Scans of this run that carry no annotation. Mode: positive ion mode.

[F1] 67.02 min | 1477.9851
#peak_mz|height
95.084|0.064
97.100|0.024
109.100|0.042
121.100|0.034
123.115|0.028
135.115|0.030
176.990|0.033
195.001|0.021
256.955|0.137
263.233|0.020
265.249|0.084
274.966|1.000
601.511|0.449
602.509|0.022
603.526|0.448
613.237|0.023
875.469|0.024
877.486|0.025

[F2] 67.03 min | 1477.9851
#peak_mz|height
601.584|0.381
602.600|0.045
603.578|0.355
857.504|0.046
859.572|0.036
873.613|0.027
875.495|1.000
876.557|0.155
877.539|0.887
878.545|0.031

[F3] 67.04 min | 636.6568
#peak_mz|height
97.100|0.024
268.297|1.000
286.307|0.225
368.384|0.271
618.646|0.764
636.657|0.100

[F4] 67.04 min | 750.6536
#peak_mz|height
95.085|0.095
97.100|0.047
109.100|0.089
121.100|0.069
123.115|0.053
127.110|0.080
135.115|0.070
184.071|1.000
185.075|0.214
186.075|0.078
251.234|0.049
265.250|0.068
451.373|0.396
465.388|0.273
479.403|0.183
561.480|0.049
575.496|0.113
589.511|0.227

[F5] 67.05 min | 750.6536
#peak_mz|height
184.030|0.278
185.021|0.058
364.259|0.065
387.362|0.034
390.286|0.079
437.400|0.075
451.432|1.000
453.451|0.083
465.447|0.707
479.439|0.452
493.462|0.082
507.488|0.033
547.589|0.035
561.561|0.145
575.552|0.352
589.585|0.832
732.777|0.046
733.684|0.352

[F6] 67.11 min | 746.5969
#peak_mz|height
183.986|1.000
184.963|0.179
491.522|0.031
517.686|0.056
548.355|0.030
631.701|0.042
666.222|0.025
725.114|0.045

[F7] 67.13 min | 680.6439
#peak_mz|height
311.317|0.042
325.402|0.046
340.335|0.034
429.367|0.083
439.342|0.034
539.432|0.050
620.203|0.077
621.085|0.043
622.773|0.043
624.565|0.068
627.071|0.053
636.683|0.102
645.009|0.079
645.683|0.213
662.667|1.000
663.602|0.489
664.535|0.086
672.104|0.109

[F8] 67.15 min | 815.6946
#peak_mz|height
184.000|1.000
184.993|0.029
364.290|0.062
365.310|0.025
392.243|0.138
393.323|0.110
421.435|0.022
423.448|0.038
424.367|0.076
477.474|0.020
674.734|0.033
797.695|0.368
798.765|0.037

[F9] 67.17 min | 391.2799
#peak_mz|height
89.000|0.258
166.950|0.141
190.132|0.241
195.207|0.158
209.037|0.169
214.048|0.375
261.153|0.282
265.189|0.236
279.327|0.554
294.361|1.000
303.344|0.171
308.340|0.138
310.324|0.367
323.836|0.163
331.167|0.277
341.078|0.151
367.298|0.245
374.433|0.317

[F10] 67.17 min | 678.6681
#peak_mz|height
184.082|0.030
537.553|0.028
619.530|0.020
643.538|0.021
659.850|0.039
660.693|1.000
661.481|0.560
662.416|0.087

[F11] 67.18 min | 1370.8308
#peak_mz|height
328.945|0.214
395.307|0.284
547.443|0.226
642.405|0.277
810.815|0.379
860.691|0.253
1008.948|0.255
1128.886|0.375
1142.579|0.301
1176.794|0.364
1183.877|0.215
1207.580|0.356
1260.050|0.303
1284.221|0.301
1305.729|0.233
1335.300|0.241
1353.277|1.000
1354.935|0.311

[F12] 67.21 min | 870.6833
#peak_mz|height
184.015|1.000
184.947|0.024
490.522|0.051
492.456|0.027
543.160|0.023
587.541|0.051
588.584|0.023
608.441|0.026
628.754|0.023
687.719|0.024
746.718|0.050
811.742|0.033
814.651|0.020
851.945|0.049
852.904|0.068

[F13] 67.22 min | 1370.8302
#peak_mz|height
555.211|0.387
626.668|0.429
672.012|0.612
743.522|0.487
809.648|0.475
1018.785|0.753
1046.858|0.502
1194.237|0.464
1218.234|0.589
1228.502|0.402
1231.664|0.621
1294.100|0.432
1309.813|0.970
1328.993|0.430
1347.262|0.586
1353.187|1.000
1364.386|0.751
1368.011|0.436

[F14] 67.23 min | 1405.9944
#peak_mz|height
625.712|0.544
638.683|0.521
828.837|0.481
845.207|0.466
925.695|0.387
1099.883|0.541
1290.443|0.632
1293.222|0.505
1321.608|0.428
1329.496|0.519
1332.464|0.957
1342.956|0.750
1353.975|0.589
1364.083|1.000
1374.287|0.495
1386.642|0.671
1387.311|0.809
1391.204|0.641

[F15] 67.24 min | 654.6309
#peak_mz|height
341.365|0.083
369.452|0.033
383.380|0.064
398.288|0.035
482.927|0.039
523.524|0.031
549.727|0.046
567.967|0.031
594.570|0.086
595.482|0.042
596.407|0.030
618.796|0.094
619.660|0.578
620.892|0.047
631.949|0.039
636.715|0.994
637.598|1.000
646.104|0.048

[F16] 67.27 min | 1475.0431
#peak_mz|height
537.954|0.131
575.557|0.209
601.660|0.135
629.679|0.153
853.433|0.134
871.734|0.223
872.517|0.323
873.640|0.230
874.483|0.207
875.562|1.000
876.576|0.156
882.608|0.114
899.531|0.412
900.499|0.270
1168.302|0.248
1278.578|0.156
1292.815|0.212
1458.384|0.211

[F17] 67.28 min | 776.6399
#peak_mz|height
184.087|1.000
185.110|0.028
186.160|0.059
272.097|0.073
367.231|0.028
389.255|0.039
392.433|0.063
474.287|0.100
510.362|0.047
520.435|0.031
604.752|0.047
613.344|0.050
639.107|0.050
652.672|0.055
677.279|0.095
758.935|0.042
769.243|0.081
770.210|0.064

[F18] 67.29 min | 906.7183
#peak_mz|height
184.000|0.732
388.089|0.094
429.302|0.102
592.803|0.116
595.376|0.078
604.646|0.114
621.492|0.103
623.340|0.084
624.554|0.096
678.725|0.074
846.688|0.322
847.733|1.000
848.863|0.113
877.264|0.093
888.073|0.103
888.933|0.150
891.344|0.153
892.491|0.084

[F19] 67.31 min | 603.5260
#peak_mz|height
93.069|0.191
95.085|0.918
97.100|0.474
107.084|0.189
109.100|0.624
111.116|0.244
121.100|0.573
123.115|0.260
135.115|0.557
137.131|0.101
149.131|0.314
151.146|0.107
153.126|0.065
163.146|0.126
165.162|0.090
247.239|0.244
265.250|0.507
603.527|1.000

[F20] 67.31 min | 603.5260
#peak_mz|height
135.108|0.053
136.838|0.041
149.144|0.055
151.047|0.050
163.144|0.063
165.160|0.030
247.193|0.290
265.202|1.000
266.171|0.093
267.195|0.029
303.245|0.033
321.260|0.335
322.226|0.052
323.376|0.050
529.494|0.154
547.649|0.056
584.446|0.052
585.570|0.039

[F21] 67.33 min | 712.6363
#peak_mz|height
95.084|0.241
97.100|0.054
109.100|0.173
111.116|0.042
123.115|0.089
137.131|0.068
155.141|0.087
183.172|0.094
211.203|0.140
239.234|0.078
439.373|0.693
467.403|1.000
495.434|0.660
523.465|0.474
551.495|0.023

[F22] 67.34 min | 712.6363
#peak_mz|height
199.168|0.336
349.251|0.229
425.423|1.000
439.469|0.171
467.442|0.935
468.702|0.340
523.509|0.228
537.855|0.180
587.582|0.179
619.275|0.150
639.756|0.468
653.691|0.266
657.727|0.796
666.462|0.173
670.757|0.371
676.617|0.573
694.672|0.398
695.910|0.682

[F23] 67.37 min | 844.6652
#peak_mz|height
184.123|1.000
185.153|0.116
341.014|0.148
381.102|0.243
464.312|0.135
535.342|0.109
560.376|0.109
575.515|0.130
588.549|0.215
591.326|0.209
593.314|0.590
633.469|0.284
689.622|0.156
720.754|0.130
785.641|0.106
788.245|0.137
789.672|0.125
808.934|0.107

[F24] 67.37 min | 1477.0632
#peak_mz|height
134.830|0.049
256.957|0.099
263.234|0.066
265.251|0.077
274.965|1.000
276.880|0.047
278.939|0.063
286.358|0.049
435.962|0.046
547.711|0.057
601.510|0.350
602.515|0.298
602.719|0.047
604.522|0.063
838.688|0.049
1035.353|0.051
1183.650|0.060
1197.206|0.065

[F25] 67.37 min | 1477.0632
#peak_mz|height
599.475|0.063
601.502|0.439
602.525|0.281
603.628|0.092
604.500|0.060
855.588|0.068
858.521|0.056
873.536|0.218
874.496|0.162
875.550|1.000
876.510|0.845
877.528|0.169
878.553|0.093
881.563|0.059
899.481|0.121
900.531|0.080
901.562|0.048
1459.035|0.063

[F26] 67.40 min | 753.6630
#peak_mz|height
361.392|0.147
362.269|0.232
363.284|0.120
364.318|0.312
365.314|0.267
389.368|0.081
390.362|0.339
392.262|0.919
393.326|0.621
571.479|0.080
612.600|0.145
613.708|0.163
695.564|0.566
710.567|0.157
711.649|0.142
718.665|0.125
735.659|0.404
736.669|1.000

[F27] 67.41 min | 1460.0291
#peak_mz|height
854.695|0.947
857.563|0.360
859.557|0.506
878.511|0.417
879.380|0.286
883.638|0.413
885.777|0.377
897.775|0.306
1039.293|0.280
1045.827|0.366
1178.039|0.344
1398.422|0.280
1399.260|0.459
1400.283|0.450
1427.221|0.435
1441.967|0.925
1442.621|1.000
1456.530|0.294

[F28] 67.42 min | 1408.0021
#peak_mz|height
587.797|0.174
833.514|0.389
847.572|0.186
857.646|0.397
1050.643|0.248
1110.296|0.185
1278.275|0.293
1292.650|0.220
1311.275|0.462
1337.531|0.211
1344.175|0.200
1346.121|0.338
1348.429|0.375
1364.157|0.165
1372.392|0.177
1390.003|1.000
1393.665|0.858
1408.011|0.828

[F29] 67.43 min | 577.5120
#peak_mz|height
93.069|0.183
95.085|1.000
97.100|0.356
107.084|0.158
109.100|0.636
111.079|0.035
111.116|0.147
121.100|0.409
123.116|0.239
135.115|0.332
137.131|0.086
149.131|0.163
151.146|0.046
163.146|0.043
165.162|0.040
247.239|0.052
265.250|0.081
577.513|0.062

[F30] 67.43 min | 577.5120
#peak_mz|height
135.082|0.085
137.120|0.063
149.019|0.041
151.150|0.051
153.158|0.030
163.146|0.042
209.191|0.025
237.228|0.033
239.277|0.318
247.174|0.206
265.225|1.000
266.233|0.094
313.260|0.092
321.234|0.204
323.380|0.036
503.547|0.089
504.445|0.049
559.595|0.071

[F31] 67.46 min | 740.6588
#peak_mz|height
95.085|0.156
439.372|0.394
440.377|1.000
441.379|0.784
465.389|0.188
466.391|0.635
467.396|0.645
468.407|0.369
469.411|0.361
494.423|0.526
495.426|0.510
523.457|0.292
549.483|0.144
550.483|0.463
551.487|0.922
578.516|0.236
579.518|0.651
681.469|0.208

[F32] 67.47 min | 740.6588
#peak_mz|height
439.422|0.482
440.408|1.000
441.401|0.650
465.431|0.204
466.427|0.477
467.453|0.577
468.439|0.414
469.453|0.293
494.476|0.419
495.452|0.397
522.482|0.210
523.543|0.210
549.549|0.165
550.539|0.650
551.518|0.751
578.583|0.443
579.547|0.639
723.650|0.375

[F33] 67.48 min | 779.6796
#peak_mz|height
184.160|0.120
389.393|0.266
392.330|0.795
420.450|0.292
597.616|0.198
639.520|0.145
653.414|0.121
656.766|0.574
682.716|0.132
698.584|0.229
721.573|1.000
722.653|0.172
731.385|0.159
737.690|0.642
745.650|0.203
762.576|0.427
763.653|0.244
771.576|0.135

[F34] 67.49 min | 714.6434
#peak_mz|height
95.084|0.096
109.100|0.093
127.110|0.081
239.234|0.086
240.238|0.052
439.372|0.358
440.376|1.000
441.378|0.875
467.405|0.082
468.407|0.222
469.409|0.269
496.432|0.068
497.442|0.074
524.467|0.124
525.472|0.198
551.491|0.064
552.499|0.240
553.502|0.590

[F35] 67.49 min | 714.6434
#peak_mz|height
412.471|0.059
439.360|0.328
440.383|0.989
441.359|0.909
467.505|0.089
468.462|0.221
469.451|0.313
496.498|0.112
497.493|0.102
523.627|0.070
524.532|0.200
525.514|0.351
551.539|0.116
552.564|0.463
553.524|1.000
655.495|0.049
696.648|0.085
697.603|0.035

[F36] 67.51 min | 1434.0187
#peak_mz|height
575.562|0.104
579.583|0.083
599.549|0.102
705.127|0.095
775.450|0.095
835.621|0.116
841.551|0.080
855.746|0.279
857.845|0.090
871.469|0.106
1316.459|0.190
1330.211|0.131
1349.748|0.335
1358.225|0.078
1368.725|0.122
1373.560|0.302
1402.187|0.085
1416.218|1.000

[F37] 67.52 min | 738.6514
#peak_mz|height
95.084|0.201
97.100|0.070
109.100|0.180
121.100|0.059
123.115|0.068
127.110|0.172
135.115|0.062
137.131|0.053
155.141|0.058
239.234|0.102
265.249|0.139
439.373|1.000
465.388|0.801
467.403|0.237
493.419|0.238
521.448|0.087
549.480|0.323
577.511|0.698

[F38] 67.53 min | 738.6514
#peak_mz|height
439.382|0.990
440.058|0.027
465.439|0.681
467.442|0.259
493.451|0.204
495.428|0.022
521.502|0.097
549.536|0.378
577.539|1.000
721.633|0.198

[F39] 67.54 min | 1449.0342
#peak_mz|height
597.431|0.143
725.056|0.132
847.536|0.142
851.350|0.091
873.573|1.000
874.693|0.117
875.540|0.090
877.052|0.139
881.576|0.143
1014.954|0.100
1036.797|0.144
1319.483|0.092
1332.558|0.115
1386.435|0.197
1412.994|0.124
1414.726|0.107
1431.462|0.319
1438.309|0.325

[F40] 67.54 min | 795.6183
#peak_mz|height
197.041|0.887
376.431|0.212
407.674|0.268
457.496|0.211
525.487|0.368
535.412|0.243
583.813|0.202
599.649|0.210
615.743|1.000
649.514|0.192
655.730|0.332
659.864|0.194
677.637|0.224
697.681|0.392
731.578|0.240
736.536|0.286
778.085|0.276
782.181|0.207

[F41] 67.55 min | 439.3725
#peak_mz|height
95.085|0.524
97.100|0.130
109.100|0.685
111.116|0.050
123.115|0.171
125.131|0.022
127.110|0.804
137.131|0.107
151.146|0.032
155.141|0.086
165.161|0.022
211.203|0.032
221.223|0.034
239.234|0.140
327.074|0.104
383.136|0.131
439.373|1.000

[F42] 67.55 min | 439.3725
#peak_mz|height
109.138|0.164
111.119|0.056
123.052|0.138
125.110|0.061
127.029|0.388
137.043|0.114
139.104|0.021
151.141|0.051
155.104|0.134
165.157|0.035
179.142|0.026
183.081|0.045
211.193|0.113
221.228|0.091
239.168|1.000
313.339|0.021
383.170|0.193
421.516|0.022

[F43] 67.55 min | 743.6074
#peak_mz|height
95.084|0.417
97.100|0.151
109.100|0.368
121.100|0.135
123.115|0.110
127.110|0.308
135.115|0.127
184.071|0.659
265.249|0.142
439.373|0.547
461.353|0.171
465.388|0.505
467.403|0.101
487.369|0.182
549.479|0.123
577.510|0.353
599.493|0.138
743.606|1.000

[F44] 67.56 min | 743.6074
#peak_mz|height
439.437|0.092
461.420|0.668
462.385|0.074
465.468|0.073
487.445|0.622
488.418|0.054
489.429|0.146
515.450|0.118
543.491|0.060
549.570|0.048
571.545|0.275
572.497|0.029
577.575|0.165
599.566|1.000
600.573|0.159
683.556|0.060
684.627|0.039
725.669|0.050

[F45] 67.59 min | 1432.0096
#peak_mz|height
461.736|0.099
577.556|0.183
578.591|0.524
579.715|0.368
826.783|0.133
835.672|0.229
851.704|0.183
852.572|0.504
853.663|1.000
854.654|0.758
855.716|0.233
1058.056|0.091
1065.399|0.182
1155.956|0.117
1296.140|0.115
1372.405|0.208
1414.186|0.183
1415.584|0.148

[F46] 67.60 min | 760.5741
#peak_mz|height
184.025|1.000
741.691|0.034
742.757|0.032

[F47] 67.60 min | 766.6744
#peak_mz|height
95.084|0.214
97.100|0.095
109.100|0.172
121.100|0.127
127.110|0.158
135.115|0.125
184.071|0.244
265.249|0.149
266.253|0.165
465.388|0.369
466.391|1.000
467.394|0.823
494.421|0.227
495.425|0.244
576.499|0.130
577.503|0.255
604.531|0.208
605.533|0.540

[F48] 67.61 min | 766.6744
#peak_mz|height
465.489|0.394
466.392|0.943
467.407|1.000
494.523|0.303
495.528|0.225
520.548|0.086
576.558|0.229
577.528|0.420
604.532|0.351
605.637|0.840
620.696|0.265
625.504|0.086
642.640|0.302
668.497|0.153
707.536|0.380
723.512|0.195
748.496|0.081
749.781|0.548

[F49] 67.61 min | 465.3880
#peak_mz|height
93.069|0.215
95.085|0.860
97.100|0.414
107.084|0.188
109.100|1.000
111.116|0.146
121.100|0.544
123.115|0.165
127.110|0.811
135.115|0.503
137.131|0.088
149.131|0.203
151.146|0.061
155.141|0.086
163.146|0.086
247.239|0.081
265.249|0.100
465.388|0.315

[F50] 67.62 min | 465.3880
#peak_mz|height
109.108|0.050
121.074|0.074
127.068|0.239
135.026|0.105
137.102|0.030
149.085|0.067
151.142|0.037
155.182|0.063
163.096|0.035
165.208|0.033
201.092|0.100
219.234|0.025
229.128|0.025
237.276|0.088
247.199|0.210
265.253|1.000
321.262|0.129
391.307|0.065

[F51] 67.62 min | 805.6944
#peak_mz|height
91.095|0.023
146.980|0.069
184.071|1.000
185.075|0.255
186.075|0.246
187.078|0.056
417.034|0.020
496.417|0.021
515.307|0.022
682.638|0.085
741.352|0.020

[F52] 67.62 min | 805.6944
#peak_mz|height
185.031|0.276
486.464|0.242
524.028|0.300
539.529|0.237
549.438|0.296
550.409|0.477
622.026|0.239
623.610|0.865
660.882|0.439
664.008|0.396
682.686|0.561
683.572|0.254
747.642|1.000
761.218|0.258
763.719|0.610
771.853|0.486
788.867|0.982
790.881|0.361

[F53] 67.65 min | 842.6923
#peak_mz|height
183.997|1.000
279.221|0.085
311.131|0.094
371.339|0.078
530.779|0.087
535.485|0.074
586.593|0.152
600.634|0.066
634.287|0.077
649.942|0.111
715.957|0.097
716.819|0.081
719.827|0.133
782.766|0.229
799.644|0.076
824.192|0.318
824.910|0.121
825.758|0.072

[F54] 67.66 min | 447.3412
#peak_mz|height
99.055|0.197
140.157|0.046
141.141|0.270
150.874|0.064
152.999|0.038
185.085|0.050
205.101|0.044
209.228|0.067
269.186|0.038
289.193|0.268
303.214|0.140
307.132|0.636
345.208|0.047
387.142|0.080
428.108|0.098
429.443|1.000
431.170|0.593
443.206|0.053

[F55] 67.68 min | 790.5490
#peak_mz|height
184.149|1.000
273.883|0.227
354.254|0.133
461.342|0.175
464.332|0.156
483.347|0.224
507.721|0.138
521.815|0.185
537.347|0.372
538.511|0.271
629.038|0.389
629.867|0.129
634.590|0.130
662.688|0.325
665.095|0.179
764.516|0.128
783.122|0.761
787.123|0.182

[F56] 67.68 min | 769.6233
#peak_mz|height
95.085|0.028
109.100|0.024
121.100|0.015
127.110|0.025
135.115|0.018
184.071|0.108
265.250|0.034
465.388|0.234
467.403|0.021
487.370|0.193
489.387|0.014
493.420|0.026
515.399|0.024
575.497|0.040
597.478|0.032
603.527|0.109
625.509|0.090
769.623|1.000

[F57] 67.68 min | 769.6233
#peak_mz|height
465.376|0.062
487.366|0.498
489.457|0.038
493.589|0.011
513.407|0.040
515.455|0.076
541.455|0.025
569.475|0.035
575.483|0.022
597.526|0.130
603.531|0.060
625.521|0.387
628.630|0.021
710.560|0.062
751.558|0.011
769.625|1.000

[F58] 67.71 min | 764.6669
#peak_mz|height
465.423|1.000
467.449|0.145
491.445|0.077
493.434|0.136
519.475|0.041
547.482|0.055
575.532|0.191
603.535|0.514
604.161|0.023
747.646|0.181

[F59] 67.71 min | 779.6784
#peak_mz|height
254.106|0.600
281.169|0.424
325.159|0.544
377.936|0.520
451.456|0.398
483.533|0.582
495.408|0.757
507.552|0.520
515.274|0.453
526.656|0.535
533.520|1.000
590.363|0.413
655.879|0.632
721.725|0.554
738.772|0.593
743.240|0.971
749.287|0.799
773.286|0.460

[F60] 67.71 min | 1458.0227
#peak_mz|height
577.669|0.308
581.075|0.222
603.744|0.157
605.854|0.276
851.789|0.183
853.596|0.803
854.779|0.406
878.686|0.688
880.546|1.000
881.691|0.356
1218.163|0.191
1315.937|0.185
1328.469|0.283
1397.817|0.401
1413.506|0.155
1422.608|0.268
1440.108|0.401
1441.085|0.199

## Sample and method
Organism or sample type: Homo sapiens
MS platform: LTQ Orbitrap Velos
Run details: material: cultured lung cells, lipid extract; extract: MPLEx chloroform/methanol, organic phase (lipids); method: lipidomics LC-MS/MS, positive mode, C18 column, LTQ Orbitrap Velos; strain: Calu-3; treatment: pandemic H1N1 influenza virus (Cal04); time: 36 h
Data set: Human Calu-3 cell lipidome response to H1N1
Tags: omics, lipidomics, H7N9
